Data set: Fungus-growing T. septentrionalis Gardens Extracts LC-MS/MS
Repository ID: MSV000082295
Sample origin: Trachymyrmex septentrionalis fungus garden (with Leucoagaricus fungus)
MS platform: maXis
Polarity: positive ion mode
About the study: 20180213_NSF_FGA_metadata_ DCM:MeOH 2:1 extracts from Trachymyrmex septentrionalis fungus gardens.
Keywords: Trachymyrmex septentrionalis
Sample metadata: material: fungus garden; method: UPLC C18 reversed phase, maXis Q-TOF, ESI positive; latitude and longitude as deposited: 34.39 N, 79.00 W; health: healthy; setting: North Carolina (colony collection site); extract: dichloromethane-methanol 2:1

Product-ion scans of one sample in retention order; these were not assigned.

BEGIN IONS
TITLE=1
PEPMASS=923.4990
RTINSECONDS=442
118.9144 10
173.0717 7
299.1948 4
302.8897 5
316.9559 8
383.2176 5
410.9335 5
413.2572 4
419.2369 4
427.2258 4
429.2176 5
440.1507 3
478.5840 6
522.2440 4
573.3038 5
599.2260 4
612.0359 8
622.0117 5
653.2863 5
671.2352 4
679.4152 4
699.4349 7
736.5520 6
750.0308 4
784.5099 3
824.5778 8
825.8307 3
842.9896 6
893.3738 2
920.4861 5
923.4968 100
END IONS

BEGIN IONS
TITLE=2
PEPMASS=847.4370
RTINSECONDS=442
177.1053 7
178.1113 4
256.9499 3
274.9697 6
299.2477 5
335.1288 6
339.1971 4
355.3091 6
399.2459 4
407.1788 6
453.2300 4
497.8759 6
499.8987 4
505.6552 2
507.1842 3
521.2599 4
575.3502 2
579.3231 4
583.2955 5
590.3764 5
617.3199 5
643.9900 6
706.3100 2
707.2401 4
711.4344 4
733.3427 3
785.3876 3
788.3498 3
809.0057 3
813.1114 3
816.5258 3
829.4562 5
844.4883 4
845.3775 4
845.4476 6
847.4408 100
END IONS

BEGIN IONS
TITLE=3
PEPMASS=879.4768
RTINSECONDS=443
126.1342 8
184.8873 8
224.9282 7
257.1754 3
305.2388 6
353.2581 5
383.9725 8
384.2023 4
427.2209 3
465.0240 8
468.2691 5
500.0294 4
507.3494 6
550.4877 6
551.5112 3
571.0349 4
591.4880 4
693.0344 5
705.3557 3
719.4709 7
726.2163 5
755.3902 3
766.4289 5
775.4896 4
779.4982 3
780.5110 7
792.5102 4
799.0089 4
819.4233 4
841.1682 6
843.3613 7
865.3914 4
875.5623 8
877.5049 7
877.6152 5
879.4741 100
END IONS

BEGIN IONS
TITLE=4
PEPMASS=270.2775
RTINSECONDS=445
98.0950 5
116.1057 13
130.1213 8
137.0947 4
173.0624 1
190.8744 4
214.2134 4
228.0585 4
252.8339 1
270.2750 100
END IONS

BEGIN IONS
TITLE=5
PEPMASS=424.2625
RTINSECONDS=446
103.0500 8
105.0687 100
106.0740 10
123.1137 5
147.0841 5
173.0093 7
179.0836 5
197.0755 4
202.0725 5
223.1113 6
225.1199 10
251.1383 23
254.2331 5
301.1604 5
302.1484 5
329.1985 13
392.2052 6
421.2507 6
END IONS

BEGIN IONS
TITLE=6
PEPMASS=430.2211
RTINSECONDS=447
139.0703 33
143.0676 70
155.1399 35
156.0622 55
161.1295 42
185.1273 32
201.1402 38
204.0781 48
227.0872 69
231.1671 50
247.0018 32
255.0341 44
255.1423 74
267.0901 40
301.2245 19
343.1988 83
347.1958 38
401.2460 39
427.2985 100
428.3207 32
END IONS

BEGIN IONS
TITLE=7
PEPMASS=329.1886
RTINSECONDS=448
99.9949 4
105.0686 65
117.0665 4
163.0184 4
180.0759 5
183.1189 7
203.0837 4
222.0990 5
251.1420 100
252.1093 4
252.1412 22
253.1525 5
268.2624 5
END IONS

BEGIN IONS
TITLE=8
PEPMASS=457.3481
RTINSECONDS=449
121.0849 4
159.9455 4
161.1004 3
189.1601 5
192.1489 4
202.0968 2
203.0652 4
225.0746 3
234.1836 3
235.1049 4
236.1508 4
278.0399 2
287.0368 5
305.0297 4
377.1723 3
446.6608 2
457.3505 100
END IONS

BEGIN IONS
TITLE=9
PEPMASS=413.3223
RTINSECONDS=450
102.0541 14
103.0634 3
153.0375 3
154.0480 5
155.0489 3
160.0722 3
162.0757 3
170.9848 2
172.0601 15
173.0582 3
174.0038 2
190.0278 2
211.0746 4
219.1295 3
224.0749 2
239.1065 2
271.9418 2
348.1834 2
352.1682 2
413.3229 100
END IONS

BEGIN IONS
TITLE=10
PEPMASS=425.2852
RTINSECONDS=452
95.1160 14
105.0687 54
106.0722 15
147.0833 12
153.0921 6
162.0852 15
165.0915 15
211.1285 9
235.0201 11
259.1945 18
283.2707 7
300.2293 17
301.2323 9
309.1303 13
316.0952 5
333.1181 17
363.2724 14
364.2522 11
377.1241 10
382.3069 56
383.1797 10
397.2222 19
398.2181 16
399.2380 13
415.2245 10
419.7500 7
423.2658 17
425.2876 100
END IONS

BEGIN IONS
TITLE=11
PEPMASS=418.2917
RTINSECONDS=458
149.1333 11
157.0570 12
163.0687 7
175.1110 6
197.0942 12
208.1681 6
253.1593 7
260.0090 7
292.0839 7
306.1620 20
307.1725 6
316.0933 13
362.3091 8
364.0782 27
383.2720 4
418.2902 100
END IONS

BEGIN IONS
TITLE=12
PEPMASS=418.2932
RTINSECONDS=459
99.9820 11
105.0672 9
116.0513 20
135.0766 10
143.0766 14
169.0956 9
175.1025 12
177.0298 4
178.1172 11
183.9688 9
197.1362 9
200.0287 6
206.1083 11
211.1283 14
216.1021 11
239.1425 10
249.1568 10
261.0190 5
262.1092 12
304.1532 7
306.1654 36
307.1727 10
335.1884 8
341.2051 6
364.0591 10
364.0806 8
365.0921 9
367.2516 8
375.1892 6
391.2788 8
400.1223 10
402.2479 8
418.2896 100
END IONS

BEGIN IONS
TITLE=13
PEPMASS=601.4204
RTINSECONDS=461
99.0788 33
191.1468 40
197.1189 55
229.1430 31
233.1788 38
239.0960 93
269.1536 33
293.1939 48
309.2271 34
313.1976 81
331.2104 92
361.2131 47
383.2485 31
387.2679 42
389.2434 71
407.2962 31
409.2701 84
413.8947 41
418.2621 33
447.2883 55
448.2977 65
472.2360 40
491.2784 50
495.3045 39
503.2894 35
505.2670 32
505.3283 100
506.3469 91
526.2108 40
543.3816 68
557.3957 31
563.3871 87
564.3781 37
565.2810 32
586.5027 33
601.4127 66
END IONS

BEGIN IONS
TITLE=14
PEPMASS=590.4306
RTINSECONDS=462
99.0828 10
101.0918 9
105.0679 8
109.0838 9
117.0897 13
137.1057 10
157.1232 9
158.1209 9
159.1242 9
175.1351 9
188.1395 8
216.1333 7
221.1682 9
228.0613 9
233.1736 9
260.1302 13
262.1446 19
278.1494 8
295.1661 11
309.2287 11
313.2153 8
318.1366 9
323.9223 9
333.2163 11
477.3379 7
478.2246 10
524.9835 9
528.3759 7
530.3481 22
531.3351 10
587.2684 7
587.3435 8
587.4163 100
587.7375 10
588.3528 14
588.4201 37
END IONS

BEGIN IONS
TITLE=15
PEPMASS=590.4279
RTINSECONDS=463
108.0809 33
115.0752 13
117.0883 14
120.9488 17
137.1164 11
157.1275 20
166.0943 14
175.1296 33
191.0064 15
216.1404 19
219.1324 13
233.1736 11
244.1275 18
262.1454 11
263.1385 17
280.1564 12
281.1398 14
282.1435 14
295.1947 34
313.2054 28
331.2219 26
353.2160 12
416.2026 11
423.2479 16
458.2406 13
470.3291 11
477.3260 14
528.3107 12
529.8353 13
531.3290 17
531.3647 18
551.3005 11
587.4107 93
587.7195 13
588.3523 26
588.4194 100
END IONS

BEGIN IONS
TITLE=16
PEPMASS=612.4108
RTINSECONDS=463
117.0923 6
124.0854 7
157.1097 8
175.1371 7
218.1101 9
233.1698 6
245.1197 5
262.0644 8
265.0045 6
271.1551 7
283.1892 7
287.7059 5
302.2097 6
308.1616 5
312.3059 5
313.1597 5
313.2018 5
315.2030 6
316.1560 6
331.2149 6
333.1903 8
350.2541 6
356.2183 5
368.1995 5
395.2752 5
429.2256 6
493.3086 5
505.3477 8
529.3564 6
562.3569 6
563.3740 5
609.3013 5
609.3583 6
609.4243 5
610.3805 5
612.4135 100
END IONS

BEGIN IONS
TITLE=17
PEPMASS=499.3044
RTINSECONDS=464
105.0675 1
109.1048 2
149.1273 1
151.0783 2
165.0425 1
167.0882 1
173.0065 1
201.1612 2
207.1347 1
210.9192 2
243.1234 3
279.2386 4
293.1706 2
295.2065 2
303.1485 2
330.1699 2
333.1884 1
335.2180 19
336.2275 5
337.2364 2
347.2071 1
353.9743 1
368.8047 1
387.1983 1
387.2351 2
390.1886 1
400.8084 2
409.1348 2
420.1705 2
427.3180 3
431.1055 2
442.2770 1
451.2975 1
456.7445 2
497.1894 1
499.3031 100
END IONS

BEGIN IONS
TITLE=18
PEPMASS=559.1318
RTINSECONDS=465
151.0735 10
161.0967 10
189.1217 10
223.0745 22
224.0596 11
225.0427 10
227.0350 9
239.1392 29
240.1567 14
241.1496 18
253.2097 9
260.0227 9
267.9760 11
269.9874 5
283.0454 16
287.0136 13
290.0728 8
299.0758 12
300.0544 9
301.1984 9
356.0743 18
357.0598 14
358.0556 5
358.1020 9
360.1086 6
371.0834 7
373.1062 8
388.2306 6
411.7952 9
477.3045 9
556.2266 10
557.6305 6
559.1342 100
END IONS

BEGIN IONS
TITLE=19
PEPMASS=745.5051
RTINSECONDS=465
111.0389 4
135.0771 5
261.9093 2
277.2112 7
295.2013 3
309.3008 2
310.2711 5
312.6831 2
331.2033 5
389.2285 3
432.9885 3
433.3062 2
435.1158 4
449.0560 5
508.2867 3
545.3755 3
560.1381 5
562.3497 4
579.3626 2
586.2411 5
603.5349 2
605.3395 2
605.5563 3
629.3293 3
657.4049 4
689.4277 3
691.3246 3
700.9579 3
709.5402 2
738.9683 4
742.4075 3
743.5444 4
743.9706 4
745.5087 100
END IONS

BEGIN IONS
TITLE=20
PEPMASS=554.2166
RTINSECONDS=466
128.0639 10
133.0591 9
161.0970 11
161.1499 10
162.1031 7
189.1210 8
207.0344 9
221.0707 8
223.0652 9
225.0399 13
239.1423 100
239.2615 8
240.1420 9
266.9985 9
267.0263 8
268.0063 7
270.2074 9
283.1722 7
285.0088 17
299.0620 20
309.1527 7
331.1778 7
331.1903 8
339.2936 8
355.0184 7
355.0759 46
364.0785 8
371.1017 10
380.1939 7
400.2141 7
435.2786 6
440.2946 12
457.2454 8
516.8015 9
552.3126 7
554.2180 10
END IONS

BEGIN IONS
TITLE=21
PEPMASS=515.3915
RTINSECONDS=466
151.0889 5
175.1284 2
184.8784 3
202.1142 8
205.1475 4
206.1345 5
208.0171 4
248.1277 2
256.2636 4
257.0548 3
263.1833 3
296.1933 4
306.1960 2
340.1714 3
345.7873 6
357.2217 4
364.1756 4
399.2904 4
405.2372 2
462.2856 2
470.3904 3
476.3163 4
491.1186 3
495.2046 3
509.8468 2
513.2977 3
513.7094 4
515.3949 100
END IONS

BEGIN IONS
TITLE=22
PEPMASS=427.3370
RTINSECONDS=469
159.1076 4
187.1126 5
197.9495 4
259.0384 3
294.0425 3
353.1538 2
425.3611 4
427.3387 100
END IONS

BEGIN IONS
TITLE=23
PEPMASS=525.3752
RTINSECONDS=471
150.0889 8
162.9347 11
193.0878 11
210.1238 8
219.1228 5
220.0986 19
231.1468 6
236.1257 11
243.9597 6
248.1317 12
277.1537 9
278.0926 12
311.9388 8
327.2134 8
368.1901 6
463.2599 9
479.0931 6
522.3470 8
523.2566 6
523.5073 6
523.6118 6
525.3749 100
END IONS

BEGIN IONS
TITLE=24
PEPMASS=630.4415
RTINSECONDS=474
99.0747 20
117.0699 17
117.0888 28
157.1227 29
158.1245 13
175.1303 43
184.9756 18
197.0806 16
236.1665 11
262.1460 13
291.1918 12
300.9402 17
313.1574 17
313.1945 34
322.1062 12
355.0685 14
367.2797 15
387.2356 15
389.2468 26
428.1896 14
429.2987 16
445.2810 24
447.2863 100
448.3034 28
505.2808 15
505.3439 44
525.3267 19
561.3585 23
563.3664 56
571.3731 12
594.3461 19
621.3802 12
621.4299 28
623.4397 14
627.5717 20
628.4402 25
END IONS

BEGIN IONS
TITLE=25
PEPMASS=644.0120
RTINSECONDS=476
182.0066 7
223.1530 12
251.1729 8
278.8342 13
306.1506 6
311.2951 9
325.2181 7
346.7269 10
386.2191 5
392.3030 5
405.1888 10
412.7665 15
415.2166 5
433.2664 10
453.2631 6
488.1477 10
533.3154 6
568.4045 7
585.2914 10
585.3581 9
585.4362 7
585.5021 8
601.1213 5
605.2310 5
640.3568 8
641.4409 100
641.9323 40
642.4351 38
END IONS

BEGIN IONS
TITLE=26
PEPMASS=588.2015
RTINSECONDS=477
105.0683 100
106.0712 24
153.0881 12
167.9973 31
195.0977 8
223.1062 9
233.1309 6
241.1054 6
242.1070 12
269.9484 13
304.9710 7
330.8298 9
364.1992 9
403.1675 10
403.2075 13
404.2155 12
459.3572 5
466.1292 12
473.1743 14
473.3037 15
476.0022 10
478.2032 7
482.2411 7
495.3703 5
518.3217 12
529.2810 9
531.3441 10
545.3651 7
558.0125 35
559.0330 18
563.8279 12
570.1796 12
570.3341 5
585.2957 7
585.3359 12
586.0499 6
END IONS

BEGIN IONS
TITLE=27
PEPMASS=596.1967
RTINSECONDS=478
123.1278 5
135.0616 6
135.0762 8
136.0792 5
159.1161 5
167.0269 5
167.9911 8
175.1162 11
177.0884 8
191.1419 86
192.1427 21
221.0986 11
249.1455 7
249.1737 5
269.1475 10
282.1580 6
291.1504 17
293.1529 5
305.1302 5
323.2010 5
327.1494 5
338.2257 5
370.1985 6
374.2277 5
383.2253 10
384.2236 9
401.2153 5
406.0581 8
446.0918 32
447.0883 18
448.0936 10
484.0633 5
538.3414 5
540.1328 21
541.1307 5
596.1932 100
END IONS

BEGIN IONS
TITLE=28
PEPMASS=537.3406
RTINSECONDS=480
117.0080 12
120.8383 12
165.0488 16
167.0663 13
175.0398 10
179.1032 15
191.0981 14
193.0453 22
196.0627 19
207.1322 15
213.0711 44
214.0931 14
219.0974 11
236.1291 24
237.1215 11
244.0890 10
251.1518 16
284.9988 11
295.2503 16
296.1396 9
297.2874 9
307.2893 15
309.1265 13
311.2858 16
330.2124 11
341.2014 11
363.2180 9
366.2598 19
376.4305 12
392.3055 11
424.1918 14
425.2149 21
477.3163 37
533.3682 12
535.3162 31
537.3364 100
END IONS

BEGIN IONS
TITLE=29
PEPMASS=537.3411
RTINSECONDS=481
109.0560 18
122.0649 17
137.0569 12
140.0677 18
149.0561 32
151.0380 15
164.1140 15
165.0567 10
185.0714 14
195.0620 15
205.1294 15
207.1103 15
213.0743 38
236.1245 11
251.1033 13
265.0564 10
287.2079 16
290.7684 12
311.2983 21
329.9830 13
363.1935 11
364.2128 10
366.2624 11
395.0556 11
421.2561 14
423.2076 24
463.2769 12
477.3078 22
477.3362 37
479.3099 12
490.3303 12
521.5159 12
534.2944 12
535.2730 14
535.3283 43
537.3457 100
END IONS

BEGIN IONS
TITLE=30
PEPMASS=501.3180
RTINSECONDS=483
123.0159 6
141.0739 3
153.0015 2
169.0829 3
176.1153 3
183.1227 3
189.0952 4
217.1030 2
231.0976 2
234.1518 3
244.1667 2
247.0832 3
254.1341 3
259.9017 2
299.9554 3
304.2273 3
325.1089 1
340.8939 3
441.2766 2
462.2170 3
485.3194 2
493.3689 1
498.4579 2
498.4886 2
499.5118 2
501.3163 100
END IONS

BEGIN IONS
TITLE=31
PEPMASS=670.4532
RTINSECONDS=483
124.0757 5
157.1242 4
165.1655 5
238.1763 4
273.2017 3
279.1551 4
338.0453 4
351.3031 4
352.1739 4
362.3382 3
372.2376 3
378.2843 4
389.2511 4
420.2753 6
426.7020 4
434.3788 3
447.2957 4
449.2554 4
473.2083 3
498.7287 4
499.2872 5
505.2498 4
505.3331 7
506.3339 5
556.2175 4
575.5072 4
584.2855 4
622.0387 11
623.0342 6
623.4225 4
625.4471 4
634.4630 3
658.4120 4
667.3474 4
668.4423 3
670.4539 100
END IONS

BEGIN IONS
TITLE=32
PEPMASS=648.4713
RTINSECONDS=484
99.0781 20
115.0712 18
117.0899 100
121.0967 19
157.1188 21
173.1156 36
175.1293 53
216.9259 17
225.0968 22
234.1806 23
239.0894 25
277.1488 17
284.2035 21
291.2094 33
304.1653 21
309.2294 32
326.2434 20
340.1794 20
352.1812 20
354.1959 17
363.2417 18
367.2694 16
394.7528 21
396.2866 25
419.2413 16
452.3680 17
456.3081 28
505.4071 18
541.0779 19
568.4184 65
568.6141 21
590.3658 27
590.4064 54
591.4135 29
641.3784 23
646.4243 52
END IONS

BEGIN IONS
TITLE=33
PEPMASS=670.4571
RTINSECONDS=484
109.0997 5
117.0902 4
131.0671 4
133.0280 3
139.1438 3
175.1314 8
194.1061 4
198.0774 3
237.1331 4
283.1732 3
311.2757 4
331.2123 3
353.3100 3
387.2775 3
389.2655 9
399.3078 3
443.3294 3
447.2975 7
477.3910 5
480.5333 3
485.2977 3
496.1327 3
505.3531 6
507.3586 5
533.2704 4
545.3603 4
558.8503 4
562.1687 3
565.3680 5
615.2887 4
621.4131 3
622.0253 9
623.0398 11
630.4377 4
668.3588 3
670.4542 100
END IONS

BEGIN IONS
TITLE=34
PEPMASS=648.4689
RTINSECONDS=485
101.1000 61
108.0808 43
115.0698 37
117.0888 64
140.0502 34
157.1005 40
157.1203 42
175.1361 100
181.0926 46
195.1491 52
197.0930 35
205.0435 30
209.1231 55
234.1290 29
268.0898 31
275.2019 41
297.0487 30
302.1314 30
367.2649 54
396.2817 50
402.1336 50
417.3324 30
441.8051 32
491.3277 33
528.3337 39
533.3001 34
547.9104 32
552.4567 44
568.4309 73
577.1815 30
590.4030 51
629.4515 31
633.2726 30
646.4155 49
646.4639 36
646.5226 45
END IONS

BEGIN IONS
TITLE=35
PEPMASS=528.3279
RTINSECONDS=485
95.0843 13
105.0689 44
137.0566 8
157.1091 7
167.0706 15
185.0804 100
186.0836 13
197.0868 11
206.0858 6
209.1282 12
212.0634 8
225.0737 7
250.1041 11
252.1477 7
271.1064 8
290.1001 6
297.2159 8
344.1907 7
355.2088 7
362.0629 10
385.3285 6
446.2179 5
482.3540 5
END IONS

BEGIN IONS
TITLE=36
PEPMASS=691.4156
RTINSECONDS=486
97.0751 5
109.0988 5
124.1169 3
135.1183 3
139.1453 3
173.0790 2
203.1397 3
205.1253 2
219.1702 3
267.1221 4
280.1259 3
300.1768 2
301.1960 2
344.1896 2
346.2142 2
384.1907 3
413.3061 3
415.2614 2
433.2561 3
477.3042 3
513.2753 3
549.4824 29
549.5458 2
550.4901 14
551.3494 3
551.4963 4
558.3081 3
563.3688 4
573.3815 3
575.5101 2
605.0872 3
608.4643 3
633.4063 4
689.5573 2
689.7443 5
691.4189 100
END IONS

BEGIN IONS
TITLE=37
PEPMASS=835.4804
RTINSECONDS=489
147.0778 3
167.0903 3
180.9748 2
184.8937 2
188.0693 2
207.9122 2
247.2501 2
268.0963 2
274.1350 2
291.8292 1
303.1542 2
316.1475 2
333.1311 2
333.8337 2
419.3518 2
439.3067 2
479.3138 1
516.2272 1
519.2562 2
539.1414 2
575.4659 2
579.5573 1
581.5414 2
607.2858 3
608.3392 2
639.8512 2
665.4150 1
691.3674 2
700.2839 1
773.4976 2
778.7878 2
779.4814 1
796.5477 2
803.4244 1
833.5052 2
835.4813 100
END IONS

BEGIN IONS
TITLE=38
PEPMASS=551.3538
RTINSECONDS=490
121.0612 15
123.0881 8
131.0428 8
139.0712 15
149.0631 8
165.0531 10
167.0688 64
170.1447 9
179.0741 8
183.0670 18
185.0798 89
186.0825 10
186.1079 8
197.1523 8
208.0670 9
225.1189 12
227.0896 7
243.1252 7
265.0667 11
266.1010 9
268.0886 20
305.1723 15
319.1912 10
329.9549 10
374.1659 8
376.1765 12
376.2032 13
379.2154 20
437.2086 24
437.2545 8
439.2288 18
491.3274 43
492.3365 8
548.0507 10
549.3357 28
551.3549 100
END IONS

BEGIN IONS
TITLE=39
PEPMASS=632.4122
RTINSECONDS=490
133.0612 9
143.0870 8
151.0936 11
159.1175 9
193.1017 8
198.8634 8
200.9563 8
207.1345 12
208.1333 7
209.0789 14
214.1281 9
234.1446 8
244.1348 24
245.1635 8
263.1469 14
288.1600 10
290.1302 8
290.1629 9
300.1586 11
305.1580 8
308.1547 25
332.1496 8
335.1328 9
337.1061 13
367.1465 8
409.2720 11
457.2935 8
460.2711 13
520.2856 28
572.3880 49
573.3920 10
576.3909 7
588.2500 11
593.3210 7
630.3096 7
632.4097 100
END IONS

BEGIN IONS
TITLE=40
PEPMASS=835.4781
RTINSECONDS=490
105.0701 6
192.1119 4
277.1180 3
295.0168 7
320.9596 3
337.2593 3
351.3084 4
352.7910 4
413.7603 3
441.0657 3
461.2348 3
481.4255 4
505.3235 3
523.3044 3
543.7770 3
565.3724 4
566.2645 4
573.3909 3
576.5132 4
593.2870 3
633.2626 4
642.3400 3
661.3433 5
664.4474 3
667.0728 5
667.5903 3
697.3362 3
727.6333 4
747.5236 4
764.4534 5
802.4071 3
820.9999 4
831.4912 4
832.5305 3
833.5859 3
835.4814 100
END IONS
